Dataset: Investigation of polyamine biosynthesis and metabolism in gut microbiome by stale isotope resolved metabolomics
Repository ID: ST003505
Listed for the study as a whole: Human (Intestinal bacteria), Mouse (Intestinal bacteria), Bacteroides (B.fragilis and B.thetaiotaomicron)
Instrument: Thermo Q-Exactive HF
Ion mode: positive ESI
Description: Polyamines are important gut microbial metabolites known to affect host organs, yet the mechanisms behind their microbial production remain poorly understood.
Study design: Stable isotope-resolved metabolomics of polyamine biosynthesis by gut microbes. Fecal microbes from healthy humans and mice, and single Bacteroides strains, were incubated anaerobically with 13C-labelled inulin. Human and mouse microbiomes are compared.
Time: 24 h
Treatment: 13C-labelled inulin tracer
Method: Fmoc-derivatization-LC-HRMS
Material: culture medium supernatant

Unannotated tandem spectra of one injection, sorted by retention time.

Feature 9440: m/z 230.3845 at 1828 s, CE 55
> 75.018   79%
> 89.165   85%
> 95.353   86%
> 105.080   100%
> 106.569   92%
> 108.804   93%
> 109.135   95%

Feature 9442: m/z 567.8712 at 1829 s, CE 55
> 52.700   67%
> 87.705   99%
> 90.982   82%
> 97.281   81%
> 125.350   100%
> 146.355   91%
> 146.776   77%
> 169.415   89%
> 492.442   98%

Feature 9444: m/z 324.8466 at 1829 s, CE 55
> 67.064   95%
> 194.013   100%
> 232.869   91%
> 282.017   94%

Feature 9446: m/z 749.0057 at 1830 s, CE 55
> 103.947   85%
> 155.821   91%
> 219.231   99%
> 611.417   94%
> 668.930   96%
> 725.797   100%

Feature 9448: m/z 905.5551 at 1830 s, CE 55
> 88.082   67%
> 321.739   82%
> 343.651   74%
> 434.901   100%

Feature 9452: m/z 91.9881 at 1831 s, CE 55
> 55.169   87%
> 56.987   87%
> 57.334   84%
> 67.369   95%
> 76.842   100%
> 79.989   76%
> 81.337   95%
> 83.524   93%

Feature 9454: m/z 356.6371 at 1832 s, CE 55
> 52.255   77%
> 56.454   78%
> 62.762   72%
> 62.834   80%
> 88.359   80%
> 102.967   90%
> 152.109   97%
> 162.870   86%
> 164.527   100%

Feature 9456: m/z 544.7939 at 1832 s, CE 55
> 53.991   71%
> 297.165   94%
> 375.233   87%
> 444.882   100%

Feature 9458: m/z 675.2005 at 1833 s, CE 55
> 56.937   70%
> 160.895   78%
> 323.888   92%
> 655.782   100%

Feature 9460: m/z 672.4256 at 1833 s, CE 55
> 51.448   81%
> 53.428   69%
> 59.476   71%
> 67.157   77%
> 87.225   87%
> 94.504   100%
> 111.046   92%
> 125.776   82%
> 178.355   80%
> 198.569   83%

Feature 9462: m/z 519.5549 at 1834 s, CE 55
> 52.904   77%
> 102.976   75%
> 148.048   80%
> 501.418   97%
> 506.220   90%
> 509.215   100%

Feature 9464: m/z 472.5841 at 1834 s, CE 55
> 52.943   61%
> 66.050   64%
> 71.786   67%
> 79.440   69%
> 81.686   96%
> 87.775   72%
> 126.329   77%
> 349.435   100%
> 413.005   89%

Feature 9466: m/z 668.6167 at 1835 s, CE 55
> 66.845   93%
> 87.627   78%
> 106.719   88%
> 108.493   86%
> 111.949   83%
> 196.714   100%
> 348.240   91%
> 558.983   99%

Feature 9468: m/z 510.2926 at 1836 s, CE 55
> 83.117   83%
> 273.834   99%
> 334.938   92%
> 416.893   100%

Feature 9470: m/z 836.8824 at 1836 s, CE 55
> 157.111   88%
> 279.756   85%
> 289.050   83%
> 361.359   83%
> 745.496   100%

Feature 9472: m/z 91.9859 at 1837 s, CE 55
> 52.797   87%
> 63.874   87%
> 67.765   89%
> 76.672   87%
> 76.935   100%
> 87.371   98%

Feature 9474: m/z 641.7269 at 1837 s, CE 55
> 50.986   87%
> 78.126   88%
> 78.130   84%
> 93.721   86%
> 99.667   96%
> 115.888   100%
> 133.307   86%
> 258.783   90%

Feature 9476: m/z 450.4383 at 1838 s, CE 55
> 52.978   78%
> 58.874   82%
> 87.418   81%
> 96.843   83%
> 113.165   89%
> 136.738   91%
> 240.742   94%
> 439.543   100%

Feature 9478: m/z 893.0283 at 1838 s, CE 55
> 66.983   64%
> 368.911   69%
> 530.465   100%
> 832.919   98%
> 882.085   96%

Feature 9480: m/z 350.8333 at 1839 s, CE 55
> 54.005   86%
> 55.368   67%
> 111.345   88%
> 122.695   100%
> 128.317   88%
> 128.327   77%
> 133.781   79%
> 255.708   86%
> 339.124   87%
> 339.622   91%

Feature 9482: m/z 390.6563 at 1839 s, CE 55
> 55.130   78%
> 66.666   76%
> 68.654   82%
> 82.385   75%
> 107.661   87%
> 117.219   88%
> 119.685   80%
> 158.664   89%
> 159.733   82%
> 226.956   100%

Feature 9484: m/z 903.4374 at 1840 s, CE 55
> 179.212   84%
> 212.902   88%
> 212.925   79%
> 272.262   100%

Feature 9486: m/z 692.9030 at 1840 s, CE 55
> 190.202   98%
> 367.048   100%
> 388.779   95%
> 398.023   89%
> 439.411   100%

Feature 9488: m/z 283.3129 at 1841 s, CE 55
> 50.617   66%
> 54.560   72%
> 67.535   66%
> 70.314   95%
> 74.270   71%
> 95.239   82%
> 154.912   100%
> 220.832   88%
> 239.602   85%

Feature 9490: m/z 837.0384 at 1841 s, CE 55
> 58.700   76%
> 63.197   95%
> 75.288   86%
> 90.389   100%
> 91.374   83%
> 96.901   86%
> 223.894   94%
> 251.646   93%
> 763.859   100%

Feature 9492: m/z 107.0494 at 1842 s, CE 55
> 66.248   81%
> 68.782   78%
> 88.094   98%
> 92.314   100%
> 95.659   85%

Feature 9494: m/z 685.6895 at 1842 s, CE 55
> 66.275   83%
> 86.129   94%
> 95.743   79%
> 125.184   91%
> 149.691   85%
> 209.543   88%
> 276.567   100%
> 465.841   90%

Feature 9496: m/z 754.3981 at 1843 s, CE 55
> 52.983   58%
> 87.018   76%
> 129.147   82%
> 169.881   72%
> 510.167   100%
> 528.062   62%
> 739.093   82%

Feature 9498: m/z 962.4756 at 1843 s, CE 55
> 69.568   83%
> 96.392   90%
> 114.166   89%
> 117.504   79%
> 250.269   75%
> 279.623   77%
> 312.517   81%
> 344.749   72%
> 386.635   75%
> 571.887   100%

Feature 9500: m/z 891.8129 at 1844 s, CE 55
> 68.141   66%
> 100.620   76%
> 732.143   100%
